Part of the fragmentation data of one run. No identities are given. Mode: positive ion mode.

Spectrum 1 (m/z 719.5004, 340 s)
strong (>30%): 199.1679
medium (5-30%): 719.4983 200.1719 701.4698 133.0851 89.0582
weak (<5%): 702.4753

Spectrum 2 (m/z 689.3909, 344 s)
strong (>30%): 199.1682 349.1833
medium (5-30%): 89.0576 166.0929 363.1910 350.1936 253.2019 258.1083 512.8106 416.9655 519.2963 367.2027 210.1163 473.7967

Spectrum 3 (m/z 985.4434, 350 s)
strong (>30%): 985.4295 983.4490 925.4106
medium (5-30%): 981.4597 221.1298 173.0919 297.1924 868.8621 805.3707 173.1314 981.5460 803.3843 836.9354 865.3699

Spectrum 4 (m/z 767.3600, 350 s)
strong (>30%): 133.0861 647.3116 707.3295 329.2048 159.1187 183.1154 467.2276 765.5119 221.1366 318.2111 418.2083 223.0592 448.2701 708.3278

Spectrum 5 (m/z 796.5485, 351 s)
strong (>30%): 796.5510
medium (5-30%): 397.1691 793.4642 171.1390 623.8665
weak (<5%): 794.4105 792.5734 441.3389 733.3323 437.2678 561.3640 712.6651 713.3132 222.1342

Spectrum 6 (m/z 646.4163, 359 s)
strong (>30%): 646.4145 213.1822 547.3483
medium (5-30%): 644.4507 430.2999 214.1873 644.0258 476.2987 644.3944 133.0805 363.2310 605.7666 235.7814 285.2196

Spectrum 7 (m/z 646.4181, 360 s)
strong (>30%): 646.4184
medium (5-30%): 213.1838 423.1911 547.3469 548.3652 476.2988 644.4658 424.2115 627.4259
weak (<5%): 89.0584 643.3931 124.0854 585.3281 345.2349

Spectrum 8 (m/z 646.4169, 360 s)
strong (>30%): 646.4149
medium (5-30%): 547.3416 476.3077 133.0851 213.1840 548.3386 89.0558 87.0419 644.0101 644.4485 465.2996 288.6818
weak (<5%): 115.0520 439.1823

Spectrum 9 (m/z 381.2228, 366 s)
strong (>30%): 381.2209
medium (5-30%): 341.2070 321.1967 199.0409 317.1814 119.0879 322.2072 94.0321 173.1322 359.2299
weak (<5%): 320.2327 340.1634 285.1457 321.1331

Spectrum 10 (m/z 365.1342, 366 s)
strong (>30%): 365.1373
medium (5-30%): 137.0913 116.9801 228.1584 170.1304 119.0782 286.0995 227.1618 322.2971
weak (<5%): 363.2049

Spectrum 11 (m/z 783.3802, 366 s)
strong (>30%): 781.3967 783.3801
medium (5-30%): 483.2670 721.3762 723.3589 781.3085 661.3444 781.5195 780.3885 177.1125 543.3101 779.5013 724.3613 133.0846

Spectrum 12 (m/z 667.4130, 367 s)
strong (>30%): 133.0850 667.4082 665.4229 665.7573 89.0580 177.1108 291.2254
medium (5-30%): 221.1340 117.0895 165.0879 451.2300 232.1268 124.0805 85.0993

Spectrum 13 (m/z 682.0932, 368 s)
strong (>30%): 682.0864 133.0847 680.1010 89.0580 680.4351 177.1095 247.2053 144.0755 221.1400
medium (5-30%): 291.2307 407.2057 678.9404 165.0885 679.4343

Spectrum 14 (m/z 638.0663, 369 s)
strong (>30%): 133.0844 89.0582 638.0575 636.0751 177.1094 636.4077
medium (5-30%): 85.0994 630.7286 247.2039 291.2294 265.1624 630.3968 221.1353 166.0889

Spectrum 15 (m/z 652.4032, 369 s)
strong (>30%): 133.0851 89.0584 652.3962 650.7482 177.1093
medium (5-30%): 247.2061 144.0765 291.2280 645.0767 87.0424 221.1338 645.4058 124.0801 210.1138

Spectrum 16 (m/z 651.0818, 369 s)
strong (>30%): 133.0838 89.0584 177.1108 651.0844 124.0799
medium (5-30%): 221.1375 247.2047 166.0890 649.0919 131.0683 85.0999 121.0648 144.0774 291.2299

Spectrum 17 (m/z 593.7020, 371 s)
strong (>30%): 133.0844 89.0582 177.1111 593.6960 247.2021 85.0992 121.0629
medium (5-30%): 127.1461 221.1367 291.2299 144.0751 146.0925 588.3564 592.0448

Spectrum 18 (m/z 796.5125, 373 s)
strong (>30%): 796.5128
medium (5-30%): 793.4786 793.9805 794.4814
weak (<5%): 227.1990 792.5572 228.2018 133.0851 794.9799 595.3291 89.0588 177.1122 793.5612 229.2048

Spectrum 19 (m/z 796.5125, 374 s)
strong (>30%): 796.5131
medium (5-30%): 793.4788
weak (<5%): 227.1997 793.9797 792.5593 595.3304 228.2021 133.0838 794.4877 177.1107 89.0592

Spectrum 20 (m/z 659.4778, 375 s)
strong (>30%): 227.1992
medium (5-30%): 659.4781 641.4474 228.2025 133.0846 89.0586 642.4510
weak (<5%): 177.1109

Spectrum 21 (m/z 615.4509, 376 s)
strong (>30%): 227.1992
medium (5-30%): 228.2026 615.4513 597.4214 133.0847
weak (<5%): 89.0585 598.4256 177.1112

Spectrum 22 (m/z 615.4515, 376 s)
strong (>30%): 227.1993
medium (5-30%): 615.4504 597.4213 228.2023 598.4244 133.0845
weak (<5%): 89.0586 177.1104

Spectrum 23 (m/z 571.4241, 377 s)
strong (>30%): 227.1992
medium (5-30%): 553.3945 228.2021 571.4243 554.3984
weak (<5%): 133.0845 89.0584 177.1104

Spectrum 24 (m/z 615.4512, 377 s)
strong (>30%): 227.1993
medium (5-30%): 615.4505 228.2027 597.4207 133.0845
weak (<5%): 89.0587 598.4250

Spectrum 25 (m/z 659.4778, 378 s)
strong (>30%): 227.1992
medium (5-30%): 659.4774 228.2026 641.4478 133.0844 89.0583
weak (<5%): 642.4499 177.1099

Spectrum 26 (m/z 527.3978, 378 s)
strong (>30%): 227.1994
medium (5-30%): 509.3682 228.2023 510.3721 527.3987
weak (<5%): 133.0841 89.0588

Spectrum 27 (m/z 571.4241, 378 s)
strong (>30%): 227.1992
medium (5-30%): 553.3939 228.2023 571.4244
weak (<5%): 554.3982 133.0847 89.0586

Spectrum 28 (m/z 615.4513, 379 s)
strong (>30%): 227.1991
medium (5-30%): 228.2027 615.4506 597.4197 133.0843
weak (<5%): 89.0589 598.4249 177.1109

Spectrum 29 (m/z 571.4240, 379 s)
strong (>30%): 227.1993
medium (5-30%): 553.3945 228.2028 571.4244 554.3979
weak (<5%): 133.0846 89.0582 177.1099

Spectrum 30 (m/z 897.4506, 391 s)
strong (>30%): 897.4548 895.4677
medium (5-30%): 893.5848 837.4390 894.5708 894.4535 657.3574 87.0442 537.3106 893.4572 835.4489 777.4105 717.3936 595.3467

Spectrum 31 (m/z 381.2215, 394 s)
strong (>30%): 381.2256
medium (5-30%): 95.0837 379.2400 108.0919 321.2052 321.2351 135.0824 263.2347 313.0852 377.1943 161.1259 319.2132 95.0707 357.2723

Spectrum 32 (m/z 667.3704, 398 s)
strong (>30%): 667.3689 665.3900
medium (5-30%): 325.2746 607.3524 427.2807 608.3486 133.0847 487.3104 547.3173 177.1130 605.3625 309.2763 609.3481 664.4292

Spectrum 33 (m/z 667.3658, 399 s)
strong (>30%): 667.3676
medium (5-30%): 325.2729 607.3478 665.3798 547.3252 227.2007 487.3028 89.0585 608.3492 427.2842 177.1085
weak (<5%): 326.2699 606.3660 605.3541

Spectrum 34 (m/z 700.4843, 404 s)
strong (>30%): 700.4883 227.2000
medium (5-30%): 697.3755 697.4352 698.3803 228.2025 89.0578 87.0421 221.1359 698.4351 133.0818
weak (<5%): 568.2900 643.3588 255.2298

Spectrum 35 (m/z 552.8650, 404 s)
strong (>30%): 227.1988
medium (5-30%): 255.2314 228.2023 550.3307 551.3180 231.2085 493.2800 133.0862
weak (<5%): 177.1143 85.0980 552.8582 544.8730 89.0593 537.3467

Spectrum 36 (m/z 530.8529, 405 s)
strong (>30%): 255.2303 529.2999 529.3323
medium (5-30%): 256.2351 133.0852 89.0579 177.1106 522.8386 232.1311 87.0427 210.1134 522.3414 134.0862 528.3083

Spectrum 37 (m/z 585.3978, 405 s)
strong (>30%): 585.3975
medium (5-30%): 227.1986 582.3360 583.3369 228.2016 255.2306 522.3105 583.3798 285.2582
weak (<5%): 215.1782 523.3082 89.0553 149.1308 458.9430

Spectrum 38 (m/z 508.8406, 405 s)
strong (>30%): 255.2301 227.1992
medium (5-30%): 507.2931 256.2302 133.0848 506.3265 89.0557 210.1156 188.1006 228.2057 211.1992
weak (<5%): 144.0797 171.1331 177.1088

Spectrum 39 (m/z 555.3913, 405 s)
strong (>30%): 227.1989
medium (5-30%): 555.3904 228.2020 255.2287 553.3011 133.0838
weak (<5%): 552.8686 95.0838 544.3558 177.1136 257.2242 493.2787 231.2077 509.3694

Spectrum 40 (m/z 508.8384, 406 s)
strong (>30%): 255.2301 227.1991
medium (5-30%): 256.2328 89.0579 507.2906 133.0831 508.8383 500.3222 177.1106 228.2022
weak (<5%): 506.3195 211.2023 144.0778 90.0611

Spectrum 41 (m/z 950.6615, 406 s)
strong (>30%): 255.2307 950.6651
medium (5-30%): 256.2344 89.0582 177.1080 133.0833 227.2009
weak (<5%): 299.2590 283.2617 947.5379 946.6395 715.4119 343.2808 583.7778

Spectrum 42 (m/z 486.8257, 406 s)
strong (>30%): 255.2309
medium (5-30%): 485.3029 485.2705 256.2314 133.0832 177.1123 211.2062
weak (<5%): 166.0907 89.0567 221.1408 254.1360 188.1015 232.1214 95.0839

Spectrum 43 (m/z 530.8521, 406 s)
strong (>30%): 255.2317 529.2993
medium (5-30%): 256.2319 89.0574 530.8553 133.0853 522.3348 315.2154 457.2806 221.1387 528.3270 188.1026
weak (<5%): 210.1149 117.0916

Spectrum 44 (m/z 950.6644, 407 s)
strong (>30%): 255.2305 950.6630
medium (5-30%): 256.2349 133.0835 89.0582
weak (<5%): 253.2146 933.6356 283.1837 113.0581

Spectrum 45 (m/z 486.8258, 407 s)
strong (>30%): 255.2308
medium (5-30%): 256.2348 485.2734 177.1114 211.2029 89.0589
weak (<5%): 413.2525 133.0862 257.2385 81.0693 259.0801 95.0830 353.2768 299.2575

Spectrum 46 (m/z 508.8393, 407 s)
strong (>30%): 227.1997 255.2310
medium (5-30%): 507.3025 228.1983 133.0852 177.1131 89.0590 256.2356 500.3319
weak (<5%): 506.3073 211.2036 465.3425 497.8477 327.1983

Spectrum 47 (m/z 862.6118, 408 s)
strong (>30%): 255.2303 862.6100
medium (5-30%): 256.2336 133.0841 89.0578
weak (<5%): 177.1100 257.2369

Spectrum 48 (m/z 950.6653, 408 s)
strong (>30%): 255.2298 950.6648 256.2329
medium (5-30%): 133.0856 89.0582
weak (<5%): 948.6066 948.5535 253.2122 283.2622

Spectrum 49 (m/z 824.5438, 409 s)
strong (>30%): 824.5446
weak (<5%): 255.2296 256.2352 820.5914 595.3330 821.5899

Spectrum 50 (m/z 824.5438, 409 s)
strong (>30%): 824.5455
weak (<5%): 820.5937 255.2300 256.2328 595.3286 821.5935 257.2377

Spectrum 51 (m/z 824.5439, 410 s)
strong (>30%): 824.5446
weak (<5%): 255.2296 820.5944 256.2345 595.3277 821.5963 257.2391

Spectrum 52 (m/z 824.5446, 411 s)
strong (>30%): 824.5442
weak (<5%): 255.2290 820.5895 256.2348 257.2363 595.3258 821.5864

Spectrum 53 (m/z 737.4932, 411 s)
strong (>30%): 735.4876
medium (5-30%): 737.4933

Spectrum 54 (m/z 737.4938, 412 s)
strong (>30%): 735.4879
medium (5-30%): 737.4935

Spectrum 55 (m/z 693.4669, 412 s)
strong (>30%): 691.4614
medium (5-30%): 693.4673

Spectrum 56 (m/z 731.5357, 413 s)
strong (>30%): 255.2307
medium (5-30%): 731.5336 256.2344 713.5070 133.0848 89.0585
weak (<5%): 177.1107 714.5097

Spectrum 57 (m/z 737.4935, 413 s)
strong (>30%): 735.4882
medium (5-30%): 737.4933

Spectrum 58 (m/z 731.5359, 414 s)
strong (>30%): 255.2309
medium (5-30%): 731.5366 256.2341 713.5045 133.0843 89.0585
weak (<5%): 177.1116 714.5139

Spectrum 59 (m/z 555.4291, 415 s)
strong (>30%): 255.2306
medium (5-30%): 256.2340 537.4005 555.4304
weak (<5%): 538.4035 133.0851 89.0584

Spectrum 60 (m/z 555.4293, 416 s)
strong (>30%): 255.2305
medium (5-30%): 256.2346 537.3998 555.4291 538.4016
weak (<5%): 133.0842 89.0581

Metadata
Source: Homo sapiens
MS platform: maXis
Study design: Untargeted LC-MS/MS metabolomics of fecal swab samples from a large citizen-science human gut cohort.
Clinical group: unhealthy (not otherwise specified)
Extract: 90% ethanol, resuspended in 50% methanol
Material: feces
Dataset: AmericanGut3K dataset
Keywords: Fecal
MassIVE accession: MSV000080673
